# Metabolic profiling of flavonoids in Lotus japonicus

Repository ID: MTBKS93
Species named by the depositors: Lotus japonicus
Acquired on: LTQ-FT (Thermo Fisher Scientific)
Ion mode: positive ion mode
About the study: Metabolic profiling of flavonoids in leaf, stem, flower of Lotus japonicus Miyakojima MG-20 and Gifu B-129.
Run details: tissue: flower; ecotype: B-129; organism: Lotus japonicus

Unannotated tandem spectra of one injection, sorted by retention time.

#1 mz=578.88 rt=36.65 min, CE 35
[287.10, 6] [433.05, 100]

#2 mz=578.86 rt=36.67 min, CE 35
[287.08, 7] [433.02, 100]

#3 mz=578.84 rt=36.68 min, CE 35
[287.16, 7] [432.97, 100]

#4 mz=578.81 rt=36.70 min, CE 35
[287.08, 7] [433.01, 100]

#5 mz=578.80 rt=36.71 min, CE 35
[287.14, 7] [432.98, 100]

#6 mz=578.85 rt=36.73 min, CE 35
[287.11, 7] [432.95, 100]

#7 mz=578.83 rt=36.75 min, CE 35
[287.16, 7] [433.04, 100]

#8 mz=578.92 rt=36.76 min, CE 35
[287.10, 5] [433.00, 100]

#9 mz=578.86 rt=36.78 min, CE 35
[287.11, 7] [433.03, 100]

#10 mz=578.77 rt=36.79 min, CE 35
[287.14, 7] [433.05, 100]

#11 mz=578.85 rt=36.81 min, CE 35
[287.18, 7] [433.03, 100]

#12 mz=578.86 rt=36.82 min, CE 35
[287.10, 7] [432.97, 100]
